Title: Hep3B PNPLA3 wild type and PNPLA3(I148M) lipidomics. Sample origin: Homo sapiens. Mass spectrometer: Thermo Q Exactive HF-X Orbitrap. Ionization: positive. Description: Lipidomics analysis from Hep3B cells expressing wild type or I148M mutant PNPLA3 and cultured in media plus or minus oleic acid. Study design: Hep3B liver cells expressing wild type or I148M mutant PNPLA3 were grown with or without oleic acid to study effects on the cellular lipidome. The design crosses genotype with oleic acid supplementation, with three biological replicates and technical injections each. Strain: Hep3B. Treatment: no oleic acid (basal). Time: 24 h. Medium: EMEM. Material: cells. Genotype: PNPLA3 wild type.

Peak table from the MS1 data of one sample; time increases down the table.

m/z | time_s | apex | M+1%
240.180 | 49 | 8.5e5 | -
226.951 | 52 | 2.3e6 | -
258.110 | 52 | 5.9e5 | -
294.939 | 52 | 4.9e5 | -
261.131 | 53 | 3.6e6 | 11
414.336 | 53 | 2.4e6 | 29
239.149 | 53 | 1.5e6 | 10
256.175 | 53 | 1.0e6 | 9
305.157 | 53 | 7.5e5 | 13
300.201 | 53 | 6.2e5 | 11
231.120 | 53 | 6.0e5 | -
344.228 | 53 | 4.9e5 | -
245.136 | 54 | 4.9e5 | -
213.110 | 55 | 7.6e5 | -
215.125 | 56 | 5.2e6 | 11
209.201 | 56 | 4.1e6 | 14
401.326 | 56 | 1.2e6 | 47
271.151 | 56 | 8.4e5 | -
400.319 | 56 | 8.1e5 | 45
212.149 | 56 | 6.8e5 | -
259.151 | 56 | 5.8e5 | -
257.136 | 57 | 2.1e6 | 12
233.078 | 57 | 1.1e6 | 14
284.118 | 57 | 8.0e5 | 20
398.341 | 58 | 6.2e6 | 30
299.110 | 58 | 4.3e6 | 14
251.185 | 58 | 2.5e6 | 11
331.208 | 58 | 1.8e6 | 22
229.141 | 58 | 1.4e6 | 15
315.178 | 58 | 1.1e6 | -
448.233 | 58 | 8.5e5 | 28
431.206 | 58 | 6.1e5 | 36
439.353 | 59 | 1.3e6 | 28
277.128 | 59 | 1.2e6 | 12
294.154 | 59 | 1.1e6 | -
225.138 | 59 | 1.1e6 | 25
309.227 | 59 | 8.0e5 | -
207.159 | 59 | 7.6e5 | -
296.243 | 59 | 6.8e5 | -
252.217 | 59 | 5.2e5 | -
261.110 | 60 | 2.8e6 | 16
322.186 | 60 | 2.8e6 | 16
429.190 | 60 | 1.0e6 | 25
224.185 | 60 | 7.3e5 | -
447.201 | 60 | 5.5e5 | 31
446.217 | 60 | 5.2e5 | 33
273.091 | 62 | 8.3e5 | -
239.128 | 62 | 5.5e5 | -
306.290 | 62 | 5.1e5 | -
284.185 | 63 | 7.9e5 | 14
259.123 | 63 | 6.6e5 | -
357.956 | 64 | 5.0e6 | 13
228.196 | 64 | 1.2e6 | 13
570.929 | 64 | 9.0e5 | 19
346.222 | 64 | 6.8e5 | -
437.193 | 66 | 4.3e6 | -
503.311 | 66 | 2.3e6 | -
318.191 | 66 | 1.4e6 | 18
340.211 | 66 | 1.3e6 | 26
544.363 | 66 | 1.2e6 | 36
475.289 | 66 | 6.9e5 | -
846.441 | 66 | 5.9e5 | -
343.209 | 66 | 5.8e5 | -
282.141 | 66 | 5.2e5 | -
366.285 | 67 | 1.0e6 | 23
321.227 | 67 | 7.8e5 | -
331.249 | 67 | 6.3e5 | -
473.264 | 67 | 5.3e5 | 34
338.253 | 68 | 2.3e6 | 20
294.227 | 68 | 1.3e6 | -
299.183 | 68 | 1.2e6 | 19
504.276 | 68 | 8.8e5 | 28
277.201 | 68 | 5.9e5 | -
208.039 | 68 | 5.6e5 | -
446.253 | 69 | 2.0e6 | 34
322.258 | 69 | 1.4e6 | 25
365.316 | 69 | 1.0e6 | 23
453.167 | 70 | 3.2e6 | 26
281.138 | 70 | 3.2e6 | -
488.265 | 70 | 3.0e6 | 37
225.196 | 70 | 2.5e6 | 18
474.284 | 70 | 2.4e6 | -
514.316 | 70 | 1.6e6 | 35
438.196 | 70 | 1.1e6 | 20
504.314 | 70 | 7.2e5 | -
460.230 | 70 | 5.9e5 | -
502.280 | 70 | 5.2e5 | -
315.122 | 71 | 8.8e5 | 18
360.180 | 72 | 3.9e6 | 26
337.104 | 73 | 3.3e6 | 21
332.149 | 73 | 2.1e6 | -
263.081 | 73 | 1.2e6 | 14
229.674 | 73 | 7.5e5 | -
313.321 | 74 | 3.7e6 | -
288.289 | 74 | 2.2e6 | 18
343.295 | 74 | 1.6e6 | 21
240.232 | 75 | 6.0e5 | -
314.324 | 77 | 7.2e5 | 9
272.258 | 78 | 6.8e5 | 19
306.264 | 83 | 3.9e6 | 17
289.237 | 83 | 5.3e5 | 20
230.248 | 84 | 1.3e6 | 13
250.159 | 85 | 7.9e5 | 26
365.136 | 89 | 4.0e6 | 21
360.180 | 89 | 2.9e6 | 22
343.154 | 89 | 1.7e6 | -
358.201 | 89 | 5.2e5 | 26
288.253 | 90 | 2.0e6 | 19
387.191 | 90 | 5.9e5 | -
298.274 | 93 | 5.6e5 | 20
264.175 | 94 | 9.6e5 | 19
312.230 | 94 | 6.5e5 | -
267.172 | 95 | 2.3e6 | 15
378.321 | 99 | 5.5e5 | 22
323.196 | 99 | 5.0e5 | 22
324.217 | 100 | 4.3e6 | 20
279.159 | 100 | 4.3e6 | 17
301.141 | 100 | 1.7e6 | 17
352.248 | 101 | 7.0e5 | 25
316.321 | 101 | 5.3e5 | 20
468.308 | 104 | 3.5e6 | 24
568.340 | 108 | 6.7e5 | 35
512.416 | 109 | 1.2e6 | 33
468.389 | 109 | 7.1e5 | 29
526.293 | 109 | 6.6e5 | 28
494.324 | 113 | 4.3e6 | 27
544.340 | 113 | 1.3e6 | 31
332.331 | 114 | 2.6e6 | 28
502.293 | 115 | 9.1e5 | 26
520.340 | 116 | 7.7e5 | 33
300.290 | 122 | 4.8e6 | 19
282.279 | 122 | 4.3e6 | 22
482.324 | 126 | 1.9e6 | 26
316.284 | 127 | 7.4e5 | 22
326.378 | 129 | 4.6e6 | 22
790.588 | 129 | 5.6e5 | 46
330.337 | 132 | 6.2e5 | 21
339.289 | 133 | 6.9e5 | 24
508.340 | 135 | 8.2e5 | 28
302.305 | 136 | 9.3e5 | 19
530.348 | 147 | 8.1e5 | 32
482.405 | 148 | 1.6e6 | -
438.379 | 148 | 1.1e6 | -
688.520 | 148 | 1.0e6 | 42
644.494 | 149 | 1.5e6 | 37
350.326 | 149 | 8.8e5 | 23
400.342 | 150 | 5.1e6 | 26
600.468 | 151 | 2.2e6 | 34
760.578 | 152 | 5.4e5 | 51
483.408 | 152 | 5.2e5 | -
394.352 | 153 | 6.7e5 | -
556.442 | 154 | 2.9e6 | 34
518.321 | 155 | 4.5e6 | 29
274.274 | 155 | 2.8e6 | -
493.123 | 155 | 8.0e5 | -
499.587 | 155 | 7.7e5 | -
512.415 | 156 | 3.2e6 | 27
313.273 | 158 | 5.7e5 | -
476.274 | 158 | 4.9e5 | 38
468.389 | 159 | 2.8e6 | 24
628.499 | 159 | 1.1e6 | -
424.363 | 160 | 2.3e6 | 25
452.394 | 160 | 7.9e5 | 27
492.389 | 161 | 1.5e6 | 32
716.551 | 161 | 7.1e5 | 48
525.858 | 161 | 5.0e5 | -
408.368 | 162 | 6.9e5 | 24
529.436 | 162 | 6.3e5 | -
469.313 | 163 | 2.0e6 | 26
380.337 | 163 | 1.6e6 | 24
363.310 | 163 | 8.7e5 | -
532.978 | 163 | 5.1e5 | -
551.381 | 164 | 3.7e6 | 28
544.337 | 164 | 1.0e6 | 29
672.525 | 164 | 8.8e5 | -
594.376 | 165 | 9.6e5 | 31
336.310 | 165 | 6.6e5 | 23
480.308 | 167 | 6.8e6 | 26
486.346 | 167 | 8.5e5 | -
509.334 | 167 | 5.3e5 | -
360.362 | 169 | 1.1e6 | 26
420.332 | 173 | 5.5e5 | 22
650.439 | 174 | 7.0e5 | 35
654.332 | 177 | 1.4e6 | 39
637.305 | 177 | 1.1e6 | 32
682.365 | 177 | 6.8e5 | 41
480.345 | 182 | 1.5e6 | 30
622.408 | 188 | 5.9e5 | 38
482.361 | 189 | 1.4e6 | 28
603.497 | 191 | 6.3e5 | 83
510.356 | 192 | 5.3e6 | 30
408.293 | 196 | 3.3e6 | 27
470.215 | 196 | 5.4e5 | 28
468.308 | 197 | 6.5e5 | 25
536.371 | 200 | 7.5e5 | 32
554.176 | 209 | 8.3e5 | 46
716.551 | 222 | 9.7e5 | 37
672.525 | 225 | 1.5e6 | 36
628.499 | 229 | 2.1e6 | 34
428.373 | 230 | 8.7e5 | 29
